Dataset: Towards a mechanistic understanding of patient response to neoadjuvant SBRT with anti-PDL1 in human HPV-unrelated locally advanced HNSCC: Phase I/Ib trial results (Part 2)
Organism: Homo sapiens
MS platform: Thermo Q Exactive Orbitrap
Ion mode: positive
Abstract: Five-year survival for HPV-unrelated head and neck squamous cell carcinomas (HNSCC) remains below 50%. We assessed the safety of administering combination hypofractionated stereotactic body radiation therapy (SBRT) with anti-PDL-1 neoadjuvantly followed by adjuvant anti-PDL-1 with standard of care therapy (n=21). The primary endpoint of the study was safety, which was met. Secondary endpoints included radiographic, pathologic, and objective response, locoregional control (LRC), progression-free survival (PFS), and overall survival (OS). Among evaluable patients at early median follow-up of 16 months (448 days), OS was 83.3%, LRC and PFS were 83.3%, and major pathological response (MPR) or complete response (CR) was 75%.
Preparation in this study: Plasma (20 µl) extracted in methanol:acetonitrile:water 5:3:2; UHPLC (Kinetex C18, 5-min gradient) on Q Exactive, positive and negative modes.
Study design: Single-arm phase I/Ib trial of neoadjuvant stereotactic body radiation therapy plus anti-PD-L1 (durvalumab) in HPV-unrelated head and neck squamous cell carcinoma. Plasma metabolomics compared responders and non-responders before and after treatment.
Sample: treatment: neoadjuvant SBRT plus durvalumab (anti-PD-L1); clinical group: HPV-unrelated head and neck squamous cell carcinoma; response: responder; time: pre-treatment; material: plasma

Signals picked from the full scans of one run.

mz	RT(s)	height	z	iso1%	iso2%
201.008	104	2.3e5	-	-	-
137.987	104	2.3e5	-	-	-
173.130	104	2.3e5	-	-	-
143.072	104	1.8e5	-	-	-
95.085	104	1.8e5	-	-	-
367.150	104	1.7e5	-	-	-
550.099	104	1.3e5	-	-	-
136.112	104	1.3e5	-	-	-
91.054	104	1.1e5	-	-	-
217.107	104	1.1e5	-	-	-
208.190	104	7.3e4	-	-	-
178.949	104	6.6e4	-	-	-
109.101	104	6.6e4	-	-	-
281.113	104	6.0e4	-	-	-
117.091	104	5.7e4	-	-	-
183.102	104	5.3e4	-	-	-
164.067	104	5.3e4	-	-	-
149.988	104	5.2e4	-	-	-
151.112	104	5.1e4	-	-	-
301.140	104	5.1e4	-	-	-
219.976	104	5.0e4	-	-	-
354.285	104	5.0e4	-	-	-
152.071	104	4.8e4	-	-	-
83.085	104	4.7e4	-	-	-
158.154	104	4.7e4	-	-	-
152.128	104	4.3e4	-	-	-
125.529	104	4.1e4	-	-	-
203.994	104	4.1e4	-	-	-
155.991	104	4.0e4	-	-	-
148.112	104	3.9e4	-	-	-
120.026	104	3.9e4	-	-	-
138.091	104	3.4e4	-	-	-
196.097	104	3.2e4	-	-	-
157.122	104	2.6e4	-	-	-
295.128	104	2.7e5	-	-	-
300.201	104	2.0e5	-	-	-
242.034	104	1.5e5	-	-	-
195.113	104	1.5e5	-	-	-
150.996	104	9.9e4	-	-	-
100.513	104	9.1e4	-	-	-
194.118	104	8.3e4	-	-	-
112.967	104	6.4e4	-	-	-
220.133	104	6.4e4	-	-	-
153.091	104	6.0e4	-	-	-
659.833	104	5.7e4	-	-	-
116.524	104	5.3e4	-	-	-
127.075	104	4.8e4	-	-	-
192.022	104	3.0e4	-	-	-
158.118	104	3.3e5	-	-	-
344.227	104	2.4e5	-	-	-
83.068	104	1.1e5	-	-	-
69.045	104	1.1e5	-	-	-
138.995	104	9.8e4	-	-	-
180.159	104	8.0e4	-	-	-
213.159	104	6.8e4	-	-	-
228.007	104	6.5e4	-	-	-
129.055	104	4.9e4	-	-	-
125.096	104	4.3e4	-	-	-
79.498	104	3.6e4	-	-	-
388.254	105	2.5e5	-	-	-
432.186	105	2.5e5	-	-	-
347.123	105	1.9e5	-	-	-
196.060	105	1.4e5	-	-	-
121.028	105	9.7e4	-	-	-
167.107	105	9.2e4	-	-	-
143.107	105	9.1e4	-	-	-
397.072	105	8.2e4	-	-	-
224.011	105	7.2e4	-	-	-
124.956	105	6.7e4	-	-	-
168.999	105	6.0e4	-	-	-
169.086	105	5.7e4	-	-	-
182.012	105	3.6e4	-	-	-
301.118	105	2.9e5	-	-	-
130.159	105	9.1e4	-	-	-
190.050	105	7.1e4	-	-	-
153.127	105	1.9e5	-	-	-
737.508	106	2.3e5	3	69	-
737.730	106	2.2e5	-	-	-
340.259	106	1.7e5	-	-	-
287.100	106	3.2e5	-	-	-
304.211	106	2.1e5	-	-	-
130.050	106	1.8e5	-	-	-
197.128	106	1.5e5	-	-	-
85.078	106	1.5e5	-	-	-
112.519	106	1.4e5	-	-	-
189.148	106	8.0e4	-	-	-
171.138	107	2.4e5	-	-	-
906.700	107	1.8e5	-	-	-
185.165	107	1.7e5	-	-	-
759.777	107	1.2e5	-	-	-
887.749	107	9.3e4	-	-	-
98.096	107	8.1e4	-	-	-
966.496	107	2.6e5	-	-	-
213.141	107	1.2e5	-	-	-
966.719	108	1.8e5	-	-	-
377.122	108	1.6e5	-	-	-
93.037	108	1.2e5	-	-	-
163.075	108	9.5e4	-	-	-
145.101	108	9.4e4	-	-	-
171.034	108	7.5e4	-	-	-
100.513	108	7.1e4	-	-	-
102.055	108	6.2e4	-	-	-
82.537	108	5.1e4	-	-	-
361.139	108	2.4e5	-	-	-
257.168	108	2.4e5	-	-	-
464.217	108	1.6e5	-	-	-
452.206	108	1.4e5	-	-	-
319.128	108	1.3e5	-	-	-
169.122	108	1.1e5	-	-	-
177.127	108	1.0e5	-	-	-
444.222	108	9.5e4	-	-	-
169.086	108	6.8e4	-	-	-
300.217	108	1.9e5	-	-	-
458.201	108	1.3e5	-	-	-
301.118	108	1.3e5	-	-	-
204.123	108	1.3e5	-	-	-
151.035	108	1.1e5	-	-	-
144.957	108	8.9e4	-	-	-
199.029	108	8.9e4	-	-	-
130.008	108	8.6e4	-	-	-
239.091	108	8.1e4	-	-	-
108.023	108	7.9e4	-	-	-
183.101	108	7.5e4	-	-	-
350.015	108	7.2e4	-	-	-
86.087	108	7.1e4	-	-	-
73.065	108	6.9e4	-	-	-
132.102	108	6.2e4	-	-	-
101.060	108	5.6e4	-	-	-
199.180	108	4.8e4	-	-	-
332.243	109	2.8e5	-	-	-
212.092	109	2.1e5	-	-	-
110.522	109	2.1e5	-	-	-
299.148	109	1.1e5	-	-	-
150.996	109	1.1e5	-	-	-
358.110	109	1.1e5	-	-	-
90.055	109	7.2e4	-	-	-
378.041	109	7.2e4	-	-	-
86.060	109	7.0e4	-	-	-
302.019	109	6.8e4	-	-	-
165.031	109	5.8e4	-	-	-
85.066	109	5.5e4	-	-	-
81.520	109	5.2e4	-	-	-
514.264	109	3.4e5	-	-	-
497.237	109	1.9e5	-	-	-
303.195	109	1.2e5	-	-	-
238.107	109	1.2e5	-	-	-
209.201	109	9.2e4	-	-	-
168.999	109	5.9e4	-	-	-
186.987	109	5.8e4	-	-	-
143.959	109	5.3e4	-	-	-
155.070	109	2.6e5	-	-	-
183.020	109	1.2e5	-	-	-
177.102	109	1.1e5	-	-	-
271.165	110	3.4e5	-	-	-
464.191	110	2.4e5	-	-	-
200.012	110	1.7e5	-	-	-
681.276	110	1.3e5	-	-	-
152.995	110	1.2e5	-	-	-
219.976	110	8.9e4	-	-	-
166.991	110	7.5e4	-	-	-
280.162	110	6.4e4	-	-	-
165.091	110	6.0e4	-	-	-
149.988	110	5.0e4	-	-	-
190.050	110	4.7e4	-	-	-
195.993	110	3.4e5	-	-	-
153.993	110	3.4e5	-	-	-
196.017	110	3.1e5	-	-	-
226.012	110	2.8e5	-	-	-
217.979	110	2.4e5	-	-	-
227.010	110	1.8e5	-	-	-
181.988	110	1.8e5	-	-	-
139.018	110	1.8e5	-	-	-
176.952	110	1.8e5	-	-	-
269.043	110	1.3e5	-	-	-
114.016	110	1.3e5	-	-	-
150.128	110	1.3e5	-	-	-
172.975	110	1.2e5	-	-	-
130.522	110	1.2e5	-	-	-
270.040	110	1.1e5	-	-	-
86.096	110	1.1e5	-	-	-
367.991	110	1.0e5	-	-	-
344.014	110	9.7e4	-	-	-
251.185	110	8.9e4	-	-	-
267.042	110	8.4e4	-	-	-
271.237	110	7.7e4	-	-	-
177.952	110	7.5e4	-	-	-
116.524	110	7.3e4	-	-	-
178.949	110	7.1e4	-	-	-
175.034	110	7.1e4	-	-	-
151.097	110	6.9e4	-	-	-
188.978	110	6.5e4	-	-	-
142.991	110	6.4e4	-	-	-
383.982	110	6.0e4	-	-	-
174.953	110	5.8e4	-	-	-
125.071	110	5.8e4	-	-	-
190.979	110	5.8e4	-	-	-
217.180	110	5.5e4	-	-	-
324.216	110	4.6e4	-	-	-
97.514	110	4.4e4	-	-	-
125.096	110	4.2e4	-	-	-
177.087	110	4.2e4	-	-	-
139.075	110	3.9e4	-	-	-
139.112	110	3.2e4	-	-	-
124.087	110	2.9e5	-	-	-
315.133	110	2.7e5	1	22	-
112.520	110	2.2e5	-	-	-
200.070	110	2.0e5	-	-	-
338.232	110	1.7e5	-	-	-
143.981	110	1.5e5	-	-	-
132.035	110	1.5e5	-	-	-
218.978	110	1.3e5	-	-	-
69.045	110	1.3e5	-	-	-
228.007	110	1.1e5	-	-	-
224.011	110	1.0e5	-	-	-
206.081	110	1.0e5	-	-	-
128.107	110	9.1e4	-	-	-
98.961	110	8.9e4	-	-	-
227.175	110	8.3e4	-	-	-
112.967	110	6.0e4	-	-	-
116.107	110	5.3e4	-	-	-
207.174	110	5.3e4	-	-	-
97.991	110	4.6e4	-	-	-
142.984	110	4.4e4	-	-	-
228.232	110	4.0e4	-	-	-
91.006	111	3.3e5	-	-	-
546.254	111	2.0e5	-	-	-
202.216	111	2.0e5	-	-	-
81.070	111	1.8e5	-	-	-
178.991	111	1.8e5	-	-	-
91.504	111	1.6e5	-	-	-
520.340	111	1.5e5	-	-	-
98.014	111	1.4e5	-	-	-
138.995	111	1.4e5	-	-	-
219.174	111	1.4e5	-	-	-
160.984	111	1.4e5	-	-	-
262.237	111	1.3e5	-	-	-
135.117	111	1.1e5	-	-	-
124.956	111	8.9e4	-	-	-
85.067	111	8.9e4	-	-	-
165.983	111	8.8e4	-	-	-
209.013	111	8.7e4	-	-	-
198.149	111	8.2e4	-	-	-
95.085	111	7.2e4	-	-	-
153.127	111	6.9e4	-	-	-
123.080	111	6.7e4	-	-	-
233.138	111	6.4e4	-	-	-
122.547	111	6.2e4	-	-	-
271.038	111	5.5e4	-	-	-
89.068	111	5.3e4	-	-	-
224.988	111	4.7e4	-	-	-
382.271	111	4.3e4	-	-	-
358.258	111	2.6e5	-	-	-
89.507	111	2.3e5	-	-	-
213.983	111	1.8e5	-	-	-
182.022	111	9.2e4	-	-	-
229.143	111	7.4e4	-	-	-
133.033	111	5.3e4	-	-	-
113.518	111	4.5e4	-	-	-
104.070	111	4.3e4	-	-	-
334.186	111	1.2e5	-	-	-
362.217	111	1.1e5	-	-	-
219.138	111	6.4e4	-	-	-
227.164	111	4.5e4	-	-	-
109.022	112	1.5e5	-	-	-
151.112	112	6.2e4	-	-	-
342.015	112	5.3e4	-	-	-
354.285	112	4.3e4	-	-	-
616.176	112	3.4e4	-	-	-
81.045	112	2.8e5	-	-	-
112.520	112	2.5e5	-	-	-
199.169	112	2.3e5	-	-	-
74.096	112	2.3e5	-	-	-
333.144	112	1.7e5	-	-	-
380.255	112	1.6e5	-	-	-
95.060	112	1.4e5	-	-	-
718.280	112	1.3e5	-	-	-
127.112	112	1.2e5	-	-	-
360.274	112	1.2e5	-	-	-
145.122	112	1.1e5	-	-	-
588.235	112	9.9e4	-	-	-
482.324	112	9.3e4	-	-	-
223.169	112	9.2e4	-	-	-
133.530	112	9.1e4	-	-	-
113.071	112	8.7e4	-	-	-
194.118	112	8.3e4	-	-	-
490.207	112	8.0e4	-	-	-
167.107	112	7.7e4	-	-	-
590.232	112	7.5e4	-	-	-
589.234	112	7.3e4	-	-	-
479.523	112	7.3e4	-	-	-
430.316	112	6.5e4	-	-	-
89.008	112	6.5e4	-	-	-
354.932	112	6.5e4	-	-	-
72.081	112	6.3e4	-	-	-
247.166	112	6.3e4	-	-	-
195.020	112	6.1e4	-	-	-
212.986	112	6.0e4	-	-	-
166.086	112	5.3e4	-	-	-
71.072	112	4.8e4	-	-	-
186.149	112	3.9e4	-	-	-
127.075	112	3.9e4	-	-	-
155.990	112	3.8e4	-	-	-
189.087	112	3.7e4	-	-	-
296.146	112	3.2e5	2	34	-
207.017	112	2.7e5	-	-	-
340.248	112	2.3e5	1	28	-
524.799	112	1.7e5	2	65	-
136.062	112	1.2e5	-	-	-
208.015	112	1.2e5	-	-	-
306.151	112	1.1e5	-	-	-
546.353	112	1.1e5	-	-	-
132.055	112	9.4e4	-	-	-
295.648	112	9.0e4	-	-	-
384.274	112	8.4e4	-	-	-
119.089	112	8.1e4	-	-	-
253.227	112	7.9e4	-	-	-
523.298	112	6.5e4	-	-	-
103.086	112	6.5e4	-	-	-
120.025	112	6.4e4	-	-	-
598.264	112	6.2e4	-	-	-
401.264	112	5.6e4	-	-	-
601.265	112	5.5e4	-	-	-
186.221	112	5.1e4	-	-	-
206.190	112	4.8e4	-	-	-
226.216	112	4.2e4	-	-	-
115.073	112	3.7e4	-	-	-
494.323	112	3.5e4	-	-	-
318.657	113	1.5e5	2	38	-
478.328	113	8.5e4	-	-	-
331.128	113	7.4e4	-	-	-
124.999	113	5.7e4	-	-	-
841.341	113	5.6e4	-	-	-
108.067	113	5.4e4	-	-	-
317.149	113	3.5e4	-	-	-
330.263	113	2.7e5	-	-	-
176.070	113	2.0e5	-	-	-
626.353	113	1.8e5	1	19	96
524.299	113	1.4e5	-	-	-
212.164	113	1.1e5	-	-	-
104.107	113	7.3e4	-	-	-
153.091	113	7.1e4	-	-	-
299.269	113	6.8e4	-	-	-
643.379	113	6.4e4	-	-	-
299.139	113	6.2e4	-	-	-
104.105	113	5.8e4	-	-	-
754.426	113	3.0e5	1	34	-
282.169	113	2.0e5	-	-	-
332.057	113	1.6e5	-	-	-
456.331	113	1.5e5	-	-	-
366.263	113	1.2e5	-	-	-
185.114	113	1.1e5	-	-	-
336.053	113	1.0e5	-	-	-
582.113	113	7.9e4	-	-	-
375.084	113	7.9e4	-	-	-
146.060	113	7.1e4	-	-	-
145.101	113	6.9e4	-	-	-
130.086	113	6.7e4	-	-	-
417.284	113	6.5e4	-	-	-
309.227	113	6.4e4	-	-	-
164.136	113	6.0e4	-	-	-
799.667	113	5.4e4	-	-	-
142.123	113	5.4e4	-	-	-
502.347	113	4.2e4	-	-	-
292.201	114	2.7e5	-	-	-
335.055	114	2.1e5	-	-	-
337.259	114	1.1e5	-	-	-
473.216	114	8.4e4	-	-	-
562.248	114	6.6e4	-	-	-
252.123	114	4.3e4	-	-	-
85.078	114	4.3e4	-	-	-
466.196	114	3.5e4	-	-	-
833.589	114	3.1e4	-	-	-
301.284	114	3.3e5	1	19	-
302.214	114	2.4e5	-	-	-
102.066	114	1.1e5	-	-	-
534.295	114	6.8e4	-	-	-
98.079	114	6.2e4	-	-	-
369.351	114	5.3e4	-	-	-
117.070	114	5.0e4	-	-	-
83.083	114	4.5e4	-	-	-
733.556	114	3.5e4	-	-	-
237.873	114	3.5e4	-	-	-
130.159	114	3.0e4	-	-	-
290.268	114	2.9e5	1	18	-
363.216	114	2.8e5	-	-	-
177.127	114	2.6e5	-	-	-
361.105	114	2.2e5	-	-	-
163.075	114	2.0e5	-	-	-
318.300	114	1.9e5	-	-	-
222.149	114	1.6e5	-	-	-
140.011	114	1.6e5	-	-	-
386.289	114	1.2e5	-	-	-
362.102	114	1.2e5	-	-	-
814.687	114	1.2e5	1	42	-
211.169	114	1.0e5	-	-	-
285.289	114	8.8e4	-	-	-
812.671	114	8.4e4	-	-	-
268.190	114	8.4e4	-	-	-
125.000	114	7.7e4	-	-	-
85.067	114	7.6e4	-	-	-
